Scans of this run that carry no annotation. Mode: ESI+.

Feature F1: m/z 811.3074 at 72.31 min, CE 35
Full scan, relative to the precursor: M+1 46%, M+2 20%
(533.352, 51)
(534.618, 33)
(552.457, 55)
(599.605, 37)
(635.652, 38)
(664.054, 44)
(729.384, 34)
(743.643, 66)
(750.757, 80)
(765.814, 58)
(778.455, 39)
(779.639, 94)
(792.650, 100)
(793.577, 77)

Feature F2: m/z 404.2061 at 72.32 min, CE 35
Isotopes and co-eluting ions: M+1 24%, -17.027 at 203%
(211.190, 5)
(274.272, 5)
(385.368, 5)
(386.412, 25)
(387.122, 100)

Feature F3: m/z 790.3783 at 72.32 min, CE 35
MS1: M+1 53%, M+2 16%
(498.596, 29)
(522.585, 24)
(533.487, 27)
(545.625, 41)
(573.267, 22)
(589.132, 22)
(662.417, 22)
(671.306, 24)
(693.554, 20)
(728.409, 69)
(760.447, 29)
(763.570, 25)
(769.363, 26)
(773.620, 100)

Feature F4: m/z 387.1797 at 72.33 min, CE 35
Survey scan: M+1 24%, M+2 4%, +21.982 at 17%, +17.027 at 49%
(119.038, 33)
(126.994, 47)
(137.061, 15)
(145.030, 19)
(233.027, 25)
(234.094, 14)
(245.099, 25)
(263.074, 55)
(264.083, 30)
(265.186, 37)
(266.226, 15)
(281.094, 100)
(282.052, 43)
(369.271, 16)

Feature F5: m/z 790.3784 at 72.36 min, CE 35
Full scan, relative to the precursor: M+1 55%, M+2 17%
(401.343, 20)
(463.555, 21)
(548.652, 22)
(613.311, 20)
(625.772, 17)
(633.814, 20)
(661.859, 16)
(662.466, 20)
(664.845, 31)
(675.686, 22)
(747.569, 47)
(772.822, 33)
(773.673, 100)
(774.574, 22)

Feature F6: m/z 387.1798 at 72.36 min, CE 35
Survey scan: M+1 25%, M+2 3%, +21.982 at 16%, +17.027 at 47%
(119.012, 38)
(119.927, 13)
(126.932, 58)
(144.915, 19)
(233.032, 19)
(245.137, 28)
(246.053, 12)
(263.117, 72)
(264.061, 33)
(265.135, 34)
(266.134, 21)
(281.056, 100)
(282.178, 58)
(369.271, 13)

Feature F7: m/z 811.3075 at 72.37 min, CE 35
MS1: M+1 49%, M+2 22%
(425.264, 73)
(426.317, 37)
(452.297, 37)
(535.501, 49)
(552.672, 58)
(639.657, 49)
(650.234, 56)
(683.400, 46)
(751.564, 46)
(752.190, 38)
(779.619, 100)
(780.689, 94)
(793.553, 81)
(794.431, 72)

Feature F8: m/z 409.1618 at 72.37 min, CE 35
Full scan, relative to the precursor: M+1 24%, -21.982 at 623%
(261.190, 8)
(289.129, 100)
(344.201, 7)
(345.427, 6)
(348.212, 9)
(349.265, 7)
(363.220, 6)
(372.342, 71)
(373.392, 32)
(379.397, 11)
(390.319, 73)
(391.410, 58)
(399.868, 9)

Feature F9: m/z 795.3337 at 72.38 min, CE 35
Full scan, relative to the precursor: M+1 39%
(409.355, 100)
(439.139, 9)
(585.380, 10)
(588.890, 9)
(613.427, 9)
(616.189, 16)
(631.321, 17)
(675.759, 18)
(705.814, 15)
(711.580, 10)
(757.123, 11)
(763.648, 34)
(776.647, 72)
(777.392, 74)

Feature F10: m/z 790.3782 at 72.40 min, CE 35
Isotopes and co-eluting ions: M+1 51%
(413.389, 20)
(533.378, 24)
(577.291, 22)
(591.217, 20)
(642.309, 20)
(649.637, 22)
(658.963, 21)
(692.633, 31)
(731.732, 20)
(742.642, 24)
(747.350, 37)
(763.878, 23)
(772.870, 25)
(773.568, 100)

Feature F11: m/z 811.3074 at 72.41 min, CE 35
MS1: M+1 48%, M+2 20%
(437.144, 56)
(492.988, 55)
(517.584, 72)
(544.271, 83)
(602.540, 43)
(615.876, 56)
(714.482, 42)
(737.540, 42)
(765.944, 64)
(775.884, 67)
(790.197, 67)
(793.248, 70)
(794.539, 100)
(800.407, 91)

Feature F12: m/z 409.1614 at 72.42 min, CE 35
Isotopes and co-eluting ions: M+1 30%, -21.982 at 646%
(261.256, 11)
(289.184, 46)
(327.302, 13)
(348.354, 10)
(349.299, 6)
(362.351, 5)
(372.287, 85)
(373.287, 47)
(374.356, 5)
(379.277, 5)
(390.284, 100)
(391.287, 51)
(392.266, 9)

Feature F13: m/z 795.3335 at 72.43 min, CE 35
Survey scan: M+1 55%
(250.143, 30)
(409.307, 100)
(436.461, 21)
(521.422, 21)
(531.306, 26)
(547.370, 30)
(648.558, 33)
(691.732, 28)
(714.080, 32)
(737.652, 30)
(750.750, 33)
(755.691, 29)
(776.610, 34)
(777.609, 96)

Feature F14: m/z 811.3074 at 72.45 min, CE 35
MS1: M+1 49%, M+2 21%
(345.159, 25)
(426.105, 27)
(449.453, 22)
(502.679, 35)
(509.577, 27)
(700.557, 55)
(738.549, 55)
(776.647, 24)
(780.769, 57)
(781.981, 37)
(788.975, 40)
(793.546, 77)
(794.492, 100)
(797.430, 50)

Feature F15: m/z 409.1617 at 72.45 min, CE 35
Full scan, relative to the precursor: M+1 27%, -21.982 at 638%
(261.321, 5)
(279.335, 5)
(289.111, 30)
(327.252, 8)
(372.301, 100)
(373.325, 53)
(374.297, 9)
(379.355, 4)
(390.295, 100)
(391.320, 59)
(392.298, 9)

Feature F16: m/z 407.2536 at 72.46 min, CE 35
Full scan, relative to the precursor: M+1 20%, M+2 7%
(260.209, 10)
(261.231, 4)
(278.301, 5)
(326.300, 8)
(346.304, 10)
(354.265, 4)
(371.331, 100)
(372.357, 37)
(389.268, 68)
(390.288, 41)

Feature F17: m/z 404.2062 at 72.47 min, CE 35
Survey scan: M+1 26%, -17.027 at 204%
(225.186, 5)
(369.296, 7)
(376.795, 7)
(377.435, 17)
(386.434, 13)
(387.239, 73)
(388.159, 100)

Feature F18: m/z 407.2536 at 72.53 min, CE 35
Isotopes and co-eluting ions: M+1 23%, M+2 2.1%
(260.205, 11)
(261.291, 4)
(278.346, 4)
(326.318, 9)
(371.344, 100)
(372.416, 37)
(389.303, 62)
(390.290, 44)

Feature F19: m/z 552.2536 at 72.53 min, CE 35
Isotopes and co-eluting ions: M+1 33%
(405.283, 100)
(423.070, 8)
(477.288, 8)

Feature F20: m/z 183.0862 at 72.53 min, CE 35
(69.025, 5)
(129.043, 12)
(141.852, 5)
(146.972, 65)
(164.969, 100)

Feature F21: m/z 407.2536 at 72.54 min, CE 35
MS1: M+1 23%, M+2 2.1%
(260.146, 10)
(261.293, 10)
(326.320, 8)
(327.393, 5)
(354.231, 4)
(371.316, 100)
(372.337, 89)
(373.286, 20)
(389.272, 72)
(390.295, 85)
(391.295, 28)

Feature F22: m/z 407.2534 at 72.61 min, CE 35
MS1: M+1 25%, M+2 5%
(260.218, 11)
(278.185, 5)
(326.311, 9)
(354.332, 5)
(371.303, 100)
(372.294, 36)
(389.284, 66)
(390.301, 44)

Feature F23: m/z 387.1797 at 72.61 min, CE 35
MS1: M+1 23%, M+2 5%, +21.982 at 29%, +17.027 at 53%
(119.001, 36)
(127.024, 45)
(136.936, 11)
(144.966, 20)
(203.217, 5)
(233.046, 17)
(245.004, 13)
(263.074, 40)
(265.089, 32)
(281.181, 100)
(296.329, 19)
(368.420, 11)
(369.306, 18)
(370.339, 5)

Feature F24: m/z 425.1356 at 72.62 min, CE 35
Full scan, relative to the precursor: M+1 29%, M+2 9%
(146.878, 11)
(225.057, 25)
(226.218, 14)
(237.153, 8)
(278.113, 7)
(298.083, 7)
(365.268, 14)
(366.252, 7)
(368.432, 9)
(377.329, 6)
(378.384, 100)
(379.438, 18)
(406.237, 89)
(407.331, 60)

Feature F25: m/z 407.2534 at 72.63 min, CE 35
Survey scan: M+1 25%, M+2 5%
(260.238, 10)
(261.214, 8)
(326.348, 8)
(371.324, 100)
(372.331, 61)
(373.297, 11)
(389.326, 74)
(390.290, 64)
(391.282, 13)

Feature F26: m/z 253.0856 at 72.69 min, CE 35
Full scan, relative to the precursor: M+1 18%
(128.995, 18)
(150.998, 100)
(152.053, 11)
(197.159, 5)
(225.164, 8)
(238.136, 16)

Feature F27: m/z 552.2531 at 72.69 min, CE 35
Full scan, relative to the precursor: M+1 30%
(405.308, 100)
(423.133, 8)
(477.439, 6)

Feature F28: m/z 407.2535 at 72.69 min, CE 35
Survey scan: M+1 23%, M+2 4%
(260.209, 12)
(261.210, 8)
(278.293, 5)
(326.203, 8)
(327.378, 4)
(344.370, 4)
(371.326, 100)
(372.331, 79)
(373.396, 17)
(389.307, 73)
(390.314, 79)
(391.340, 20)

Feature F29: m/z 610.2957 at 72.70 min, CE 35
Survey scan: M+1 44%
(405.278, 100)

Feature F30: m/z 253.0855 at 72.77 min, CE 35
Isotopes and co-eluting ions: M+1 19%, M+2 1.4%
(129.048, 12)
(150.979, 100)
(197.169, 4)
(225.004, 11)
(238.117, 17)

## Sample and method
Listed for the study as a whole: Petroselinum crispum, blank sample
Instrument: LTQ-FT (Thermo Fisher Scientific)
Sample: treatment: cultivation shelf grown, 34S labeled; organism: Petroselinum crispum; tissue: root
Project: LC-MS analysis of parsley
